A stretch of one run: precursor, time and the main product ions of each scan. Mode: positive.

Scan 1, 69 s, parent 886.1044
<peaks>
> '163.063': 5
> '183.065': 6
> '212.077': 6
> '243.129': 7
> '247.131': 5
> '265.079': 100
> '266.080': 7
> '267.075': 23
> '297.097': 5
> '364.113': 5
> '383.091': 7
> '540.074': 5
> '552.213': 6
> '644.020': 28
> '646.030': 5
</peaks>

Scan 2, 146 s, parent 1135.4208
<peaks>
> '120.066': 7
> '168.064': 6
> '188.072': 8
> '204.084': 24
> '274.090': 100
> '275.099': 12
> '281.112': 7
> '292.105': 77
> '293.114': 17
> '338.142': 6
> '366.136': 72
> '367.145': 6
> '397.123': 7
> '407.165': 8
> '454.162': 9
> '528.187': 17
> '649.202': 7
> '657.234': 60
> '658.239': 16
> '722.280': 7
> '731.288': 8
> '1091.781': 7
</peaks>

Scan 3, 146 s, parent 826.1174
<peaks>
> '103.053': 2
> '126.055': 2
> '144.065': 4
> '146.061': 4
> '147.043': 2
> '163.060': 2
> '168.068': 8
> '186.083': 2
> '188.071': 68
> '189.076': 3
> '204.086': 13
> '205.096': 25
> '207.049': 2
> '215.057': 2
> '274.091': 3
> '366.132': 4
> '454.137': 2
> '512.199': 3
> '621.934': 4
> '622.032': 100
> '623.038': 19
> '624.034': 4
</peaks>

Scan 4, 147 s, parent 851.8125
<peaks>
> '126.053': 7
> '135.939': 5
> '138.055': 9
> '168.062': 6
> '184.046': 7
> '196.059': 7
> '197.044': 19
> '204.051': 6
> '204.087': 71
> '214.066': 8
> '229.156': 18
> '274.092': 100
> '275.096': 21
> '292.105': 75
> '294.105': 11
> '350.084': 7
> '366.138': 90
> '367.140': 18
> '454.153': 7
> '528.196': 11
> '657.240': 8
> '658.240': 7
</peaks>

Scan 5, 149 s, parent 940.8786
<peaks>
> '145.050': 12
> '163.060': 100
> '168.070': 8
> '173.093': 15
> '186.071': 8
> '204.086': 76
> '266.097': 8
> '274.099': 12
> '274.139': 14
> '325.056': 11
> '325.117': 29
> '366.140': 32
> '367.136': 8
> '397.132': 10
> '454.198': 10
> '528.203': 12
> '704.345': 45
> '705.333': 12
> '705.370': 16
> '706.347': 9
> '853.294': 12
> '907.434': 15
</peaks>

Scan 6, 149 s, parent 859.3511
<peaks>
> '138.057': 6
> '145.047': 11
> '163.060': 53
> '164.066': 7
> '168.067': 11
> '173.094': 10
> '174.092': 5
> '186.079': 9
> '204.087': 100
> '205.093': 11
> '274.093': 11
> '274.134': 7
> '292.103': 6
> '325.108': 16
> '366.140': 42
> '501.268': 7
> '528.191': 22
> '532.266': 11
> '690.241': 11
> '704.350': 43
> '705.350': 15
> '852.294': 6
</peaks>

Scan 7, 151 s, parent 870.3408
<peaks>
> '85.027': 10
> '97.029': 12
> '145.046': 19
> '163.060': 100
> '173.090': 56
> '186.079': 14
> '204.087': 76
> '205.095': 15
> '325.114': 36
> '330.169': 8
> '347.092': 10
> '348.098': 10
> '366.141': 33
> '501.271': 11
> '509.146': 8
> '528.177': 11
> '546.232': 8
> '590.147': 8
> '690.256': 14
> '704.336': 41
> '726.319': 23
> '727.327': 8
</peaks>

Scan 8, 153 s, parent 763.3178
<peaks>
> '126.056': 7
> '127.039': 5
> '138.053': 7
> '145.048': 9
> '163.060': 33
> '168.067': 8
> '173.092': 25
> '186.076': 13
> '204.087': 100
> '205.092': 15
> '274.143': 10
> '295.102': 5
> '325.114': 4
> '366.139': 18
> '431.215': 8
> '501.261': 11
> '528.200': 5
> '532.263': 14
> '533.259': 4
> '704.348': 38
> '705.352': 8
> '735.341': 4
</peaks>

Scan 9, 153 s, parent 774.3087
<peaks>
> '127.040': 4
> '138.054': 6
> '145.048': 7
> '163.035': 4
> '163.060': 39
> '168.064': 13
> '173.093': 33
> '174.093': 4
> '186.074': 14
> '204.087': 100
> '274.141': 13
> '325.109': 6
> '366.139': 30
> '368.127': 5
> '431.210': 9
> '501.266': 12
> '528.189': 7
> '532.251': 10
> '690.247': 5
> '704.349': 33
> '705.340': 5
> '726.332': 5
</peaks>

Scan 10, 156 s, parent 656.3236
<peaks>
> '85.026': 4
> '97.025': 5
> '101.059': 4
> '106.062': 5
> '110.072': 4
> '127.042': 4
> '146.060': 5
> '163.057': 11
> '187.144': 100
> '188.147': 22
> '192.086': 4
> '204.100': 5
> '215.137': 67
> '216.149': 11
> '229.156': 9
> '231.170': 6
> '235.054': 4
> '239.060': 4
> '247.074': 6
> '258.152': 4
> '332.219': 6
> '374.231': 5
</peaks>

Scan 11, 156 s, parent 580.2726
<peaks>
> '101.069': 11
> '116.068': 10
> '129.101': 6
> '157.059': 7
> '159.086': 6
> '175.120': 10
> '184.092': 8
> '190.046': 7
> '212.100': 6
> '213.121': 100
> '214.123': 10
> '219.113': 11
> '231.040': 6
> '237.131': 7
> '238.082': 6
> '240.094': 21
> '252.115': 7
> '300.114': 6
> '351.135': 9
> '368.169': 6
> '384.152': 6
> '410.096': 8
</peaks>

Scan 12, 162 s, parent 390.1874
<peaks>
> '102.054': 17
> '116.076': 14
> '146.086': 11
> '150.091': 20
> '164.111': 19
> '179.072': 11
> '211.120': 12
> '212.124': 12
> '213.122': 11
> '216.122': 12
> '229.152': 32
> '230.138': 100
> '231.144': 14
> '248.145': 25
> '260.111': 13
> '263.178': 13
> '276.152': 11
> '307.164': 63
> '309.177': 36
> '355.189': 53
> '356.192': 21
> '373.196': 21
</peaks>

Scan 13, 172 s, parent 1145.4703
<peaks>
> '186.076': 6
> '204.089': 14
> '215.139': 7
> '233.150': 24
> '265.111': 11
> '274.094': 8
> '292.102': 8
> '348.156': 10
> '366.141': 6
> '366.174': 7
> '461.242': 6
> '479.248': 6
> '497.260': 100
> '498.263': 20
> '499.228': 9
> '623.277': 7
> '659.313': 18
> '660.332': 9
> '821.375': 15
> '822.370': 8
> '850.357': 6
> '983.422': 11
</peaks>

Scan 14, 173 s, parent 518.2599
<peaks>
> '102.061': 9
> '109.029': 12
> '116.072': 7
> '126.054': 13
> '130.068': 7
> '146.054': 10
> '150.054': 9
> '164.070': 7
> '167.117': 11
> '181.096': 60
> '184.073': 19
> '195.109': 11
> '208.063': 8
> '209.090': 100
> '210.095': 19
> '213.122': 97
> '214.125': 20
> '250.068': 11
> '258.163': 8
> '265.114': 9
> '310.173': 60
> '369.214': 7
</peaks>

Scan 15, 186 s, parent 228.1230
<peaks>
> '101.022': 5
> '115.053': 18
> '116.062': 4
> '129.072': 4
> '136.047': 5
> '142.063': 13
> '144.082': 8
> '158.091': 4
> '167.070': 8
> '168.067': 10
> '182.084': 21
> '183.092': 100
> '184.095': 4
</peaks>

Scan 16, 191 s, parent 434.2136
<peaks>
> '101.073': 9
> '116.068': 10
> '120.082': 44
> '147.045': 9
> '158.095': 17
> '160.117': 14
> '175.114': 9
> '176.110': 17
> '177.103': 16
> '182.082': 11
> '187.111': 10
> '188.068': 11
> '199.070': 12
> '199.117': 11
> '213.125': 14
> '221.126': 100
> '222.139': 22
> '245.126': 19
> '249.121': 26
> '263.137': 13
> '375.235': 16
> '418.185': 10
</peaks>

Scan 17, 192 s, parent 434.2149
<peaks>
> '116.071': 14
> '120.080': 30
> '173.127': 10
> '175.118': 21
> '176.104': 19
> '177.101': 17
> '185.161': 14
> '200.136': 9
> '201.119': 10
> '205.098': 9
> '213.124': 14
> '216.092': 9
> '217.095': 9
> '221.128': 100
> '222.134': 18
> '245.123': 19
> '249.125': 21
> '289.182': 9
> '300.176': 9
> '340.139': 9
> '369.204': 9
> '375.235': 15
</peaks>

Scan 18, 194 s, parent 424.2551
<peaks>
> '121.104': 8
> '123.053': 100
> '124.041': 8
> '144.064': 10
> '144.103': 12
> '145.098': 7
> '147.046': 9
> '155.115': 8
> '170.058': 7
> '174.064': 10
> '175.014': 7
> '177.089': 10
> '180.071': 9
> '184.076': 18
> '193.131': 6
> '195.115': 8
> '212.116': 11
> '236.142': 8
> '239.134': 8
> '242.121': 7
> '244.094': 11
> '288.137': 7
</peaks>

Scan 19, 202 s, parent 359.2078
<peaks>
> '103.056': 8
> '116.071': 32
> '120.079': 100
> '140.081': 10
> '155.120': 16
> '158.093': 12
> '166.087': 9
> '175.121': 19
> '183.112': 12
> '191.113': 19
> '201.124': 17
> '202.121': 8
> '213.123': 10
> '223.108': 10
> '230.115': 11
> '233.162': 9
> '247.146': 28
> '255.148': 12
> '263.131': 9
> '272.179': 10
> '335.137': 8
> '345.174': 9
</peaks>

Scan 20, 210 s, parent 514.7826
<peaks>
> '86.098': 18
> '116.070': 37
> '143.116': 64
> '146.084': 24
> '157.132': 26
> '171.111': 100
> '173.122': 17
> '217.137': 73
> '229.151': 34
> '245.139': 30
> '251.144': 17
> '255.147': 22
> '259.165': 59
> '260.168': 17
> '261.088': 16
> '272.172': 16
> '284.202': 21
> '287.160': 55
> '288.162': 22
> '386.216': 19
> '400.244': 24
> '485.286': 39
</peaks>

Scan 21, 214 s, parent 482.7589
<peaks>
> '120.082': 6
> '149.061': 6
> '163.037': 8
> '175.120': 8
> '177.054': 51
> '181.087': 5
> '184.071': 6
> '187.143': 100
> '188.143': 5
> '209.080': 23
> '215.139': 69
> '216.141': 7
> '219.109': 6
> '220.094': 30
> '226.120': 5
> '234.113': 9
> '308.198': 47
> '309.198': 7
> '322.210': 19
> '323.222': 8
> '396.189': 7
> '425.213': 17
</peaks>

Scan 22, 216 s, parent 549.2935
<peaks>
> '110.069': 9
> '116.071': 40
> '120.082': 50
> '145.030': 23
> '146.086': 14
> '177.057': 16
> '178.048': 10
> '193.099': 8
> '207.061': 12
> '223.143': 100
> '224.123': 10
> '224.146': 27
> '227.137': 7
> '232.109': 7
> '241.154': 10
> '251.140': 59
> '252.145': 14
> '259.094': 8
> '259.166': 18
> '263.139': 50
> '279.135': 8
> '287.162': 13
</peaks>

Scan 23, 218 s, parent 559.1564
<peaks>
> '86.094': 2
> '146.058': 5
> '162.055': 100
> '163.034': 2
> '163.057': 12
> '177.052': 3
> '190.050': 20
> '191.051': 4
> '208.061': 14
> '209.061': 2
> '221.131': 4
> '229.158': 2
> '251.142': 3
> '269.154': 4
</peaks>

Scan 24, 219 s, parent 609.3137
<peaks>
> '116.072': 13
> '120.081': 11
> '170.087': 8
> '183.145': 8
> '204.088': 10
> '206.101': 100
> '207.108': 11
> '211.143': 14
> '213.126': 8
> '233.110': 14
> '245.170': 8
> '249.126': 12
> '263.137': 52
> '264.142': 14
> '265.146': 13
> '281.143': 8
> '283.157': 12
> '293.156': 9
> '299.170': 7
> '319.186': 47
> '343.077': 7
> '347.180': 24
</peaks>

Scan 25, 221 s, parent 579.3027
<peaks>
> '116.069': 14
> '130.085': 6
> '136.074': 12
> '146.061': 15
> '158.075': 8
> '163.037': 7
> '176.091': 100
> '177.055': 9
> '177.093': 10
> '180.061': 6
> '204.104': 8
> '208.067': 8
> '225.162': 11
> '227.129': 9
> '253.150': 8
> '263.138': 33
> '265.160': 7
> '269.163': 7
> '289.144': 8
> '289.178': 31
> '290.184': 9
> '317.172': 24
</peaks>

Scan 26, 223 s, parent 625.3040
<peaks>
> '120.080': 7
> '178.056': 2
> '187.109': 13
> '222.098': 12
> '263.136': 4
> '301.072': 8
> '331.953': 4
> '335.180': 3
> '349.966': 2
> '351.956': 2
> '373.968': 3
> '393.964': 3
> '413.982': 4
> '455.989': 5
> '475.992': 5
> '477.989': 10
> '540.004': 15
> '541.005': 4
> '558.016': 5
> '621.957': 4
> '622.031': 100
> '623.034': 38
</peaks>

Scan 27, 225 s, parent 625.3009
<peaks>
> '116.068': 3
> '120.080': 4
> '177.050': 3
> '187.108': 9
> '222.098': 10
> '229.154': 2
> '263.137': 3
> '274.116': 5
> '333.947': 3
> '335.179': 4
> '351.954': 2
> '363.181': 3
> '393.969': 5
> '413.979': 2
> '415.979': 4
> '455.992': 4
> '475.995': 3
> '477.986': 6
> '540.008': 15
> '558.011': 4
> '622.030': 100
> '623.034': 31
</peaks>

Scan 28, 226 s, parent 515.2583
<peaks>
> '104.051': 23
> '120.080': 18
> '159.093': 8
> '162.056': 9
> '164.094': 12
> '177.053': 13
> '191.118': 19
> '206.101': 39
> '207.105': 8
> '211.148': 8
> '251.120': 100
> '252.121': 20
> '263.138': 10
> '279.116': 26
> '280.114': 6
> '288.136': 12
> '306.148': 8
> '350.154': 7
> '351.155': 12
> '403.193': 8
> '446.260': 44
> '447.265': 10
</peaks>

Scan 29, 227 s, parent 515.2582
<peaks>
> '104.053': 19
> '120.081': 40
> '130.064': 5
> '159.085': 5
> '177.055': 9
> '183.065': 6
> '191.120': 9
> '206.098': 18
> '207.100': 7
> '219.113': 11
> '248.159': 15
> '251.120': 100
> '252.122': 10
> '253.119': 5
> '263.135': 8
> '279.113': 16
> '288.128': 6
> '300.156': 5
> '410.239': 5
> '428.244': 5
> '446.263': 27
> '447.261': 9
</peaks>

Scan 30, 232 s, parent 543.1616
<peaks>
> '109.027': 4
> '110.067': 3
> '120.084': 3
> '139.088': 3
> '146.059': 100
> '147.062': 9
> '162.055': 11
> '174.054': 13
> '177.057': 6
> '187.143': 3
> '190.052': 7
> '192.067': 12
> '197.127': 3
> '204.064': 2
> '204.102': 4
> '207.066': 5
> '208.061': 4
> '213.126': 4
> '243.168': 3
> '287.160': 4
> '300.090': 3
> '466.277': 2
</peaks>

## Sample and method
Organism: Mus musculus
Acquired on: maXis
Preparation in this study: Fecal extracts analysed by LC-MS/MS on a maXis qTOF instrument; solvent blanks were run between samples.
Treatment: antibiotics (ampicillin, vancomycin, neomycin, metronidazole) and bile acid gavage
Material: feces
Method: maXis qTOF, LC-MS/MS
Project: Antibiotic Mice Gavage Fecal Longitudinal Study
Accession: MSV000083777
